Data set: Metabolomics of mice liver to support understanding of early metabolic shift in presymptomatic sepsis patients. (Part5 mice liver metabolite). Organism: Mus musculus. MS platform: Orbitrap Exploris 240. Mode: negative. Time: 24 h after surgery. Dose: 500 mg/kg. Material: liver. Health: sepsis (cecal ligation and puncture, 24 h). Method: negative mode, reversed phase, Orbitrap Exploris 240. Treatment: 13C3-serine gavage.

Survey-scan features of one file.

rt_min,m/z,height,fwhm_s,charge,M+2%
4.90,255.822,1.1e5,20,-,-
4.90,433.188,5.9e4,3,-,-
4.91,162.042,1.2e5,2,-,-
4.91,374.157,1.2e5,3,-,-
4.91,451.121,9.4e4,4,-,-
4.91,519.109,8.5e4,3,-,-
4.91,468.111,6.7e4,3,-,-
4.91,441.092,5.6e4,3,-,-
4.93,341.060,3.0e5,2,-,-
4.93,361.961,2.6e5,3,-,-
4.93,371.990,2.3e5,2,-,-
4.93,351.932,1.9e5,3,-,-
4.93,227.067,1.6e5,2,-,-
4.93,353.929,1.2e5,2,-,-
4.93,358.047,1.1e5,3,-,-
4.93,274.141,9.9e4,3,-,-
4.93,348.018,8.4e4,3,-,-
4.93,363.958,8.3e4,2,-,-
4.93,359.055,6.9e4,3,-,-
4.93,387.225,5.7e4,4,-,-
4.95,336.859,2.5e5,25,1,30
4.95,251.104,2.4e5,3,-,-
4.95,197.890,8.2e4,8,-,-
4.95,182.897,7.8e4,24,-,-
4.95,396.026,6.9e4,3,-,-
4.95,375.969,6.4e4,3,-,-
4.95,710.469,5.4e4,3,-,-
4.96,219.845,2.6e5,22,-,-
4.96,229.874,2.6e5,24,-,-
4.96,170.833,1.1e5,22,-,-
4.96,257.914,8.9e4,24,-,-
4.96,248.887,7.8e4,23,-,-
4.96,387.189,6.9e4,2,-,-
4.96,227.905,6.5e4,13,-,-
4.96,237.934,6.2e4,14,-,-
4.96,219.077,5.6e4,3,-,-
4.96,453.786,5.5e4,24,-,-
4.96,320.886,5.2e4,24,-,-
4.97,239.903,1.6e5,25,-,-
4.98,511.793,9.0e4,24,-,-
4.98,665.344,8.7e4,2,2,-
4.98,308.864,5.1e4,8,-,-
4.99,476.093,2.4e5,3,1,-
4.99,382.011,1.2e5,3,-,-
4.99,371.982,9.9e4,3,-,-
4.99,383.114,9.1e4,2,-,-
4.99,361.953,8.5e4,3,-,-
5.01,327.987,2.8e5,3,-,-
5.01,126.881,2.3e5,9,-,-
5.01,136.910,2.3e5,25,-,-
5.01,170.871,2.0e5,24,-,-
5.01,338.015,2.0e5,3,-,-
5.01,128.878,1.4e5,9,-,-
5.01,172.868,1.3e5,24,-,-
5.01,300.042,1.2e5,3,-,-
5.01,301.050,1.1e5,3,-,-
5.01,289.105,9.1e4,3,-,-
5.01,291.021,8.6e4,3,-,-
5.01,290.013,8.5e4,3,-,-
5.01,326.997,7.9e4,3,-,-
5.01,138.907,7.3e4,10,-,-
5.01,258.916,6.1e4,8,-,-
5.01,414.035,5.5e4,3,-,-
5.01,149.887,5.4e4,8,-,-
5.01,92.920,5.3e4,8,-,-
5.03,429.127,2.7e5,3,1,-
5.03,245.097,1.3e5,3,-,-
5.04,480.174,1.4e5,3,-,-
5.04,756.485,1.4e5,3,-,-
5.04,348.018,1.1e5,3,-,-
5.04,358.047,1.0e5,3,-,-
5.04,383.995,6.1e4,2,-,-
5.05,325.108,3.6e5,3,-,-
5.05,411.996,3.6e5,4,-,-
5.05,571.132,3.2e5,2,-,-
5.05,589.073,2.9e5,3,-,-
5.05,271.087,2.8e5,3,-,-
5.05,135.032,2.0e5,3,-,-
5.05,557.137,1.8e5,3,1,-
5.05,326.057,1.7e5,3,-,-
5.05,384.076,1.7e5,3,1,-
5.05,649.148,1.7e5,2,-,-
5.05,431.063,1.4e5,3,-,-
5.05,205.035,1.4e5,3,-,-
5.05,335.061,1.3e5,4,1,-
5.05,588.066,1.3e5,3,-,-
5.05,635.080,1.2e5,3,-,-
5.05,366.998,9.9e4,3,-,-
5.05,408.001,9.5e4,3,-,-
5.05,363.134,8.7e4,3,-,-
5.05,185.947,7.8e4,4,-,-
5.05,397.031,7.3e4,3,-,-
5.05,157.931,6.6e4,5,-,-
5.05,203.087,6.3e4,3,-,-
5.05,143.952,5.2e4,11,-,-
5.05,191.020,5.1e4,3,-,-
5.06,628.152,3.3e5,3,-,-
5.06,145.051,1.7e5,3,-,-
5.06,188.941,1.3e5,7,1,-
5.06,383.043,8.3e4,3,-,-
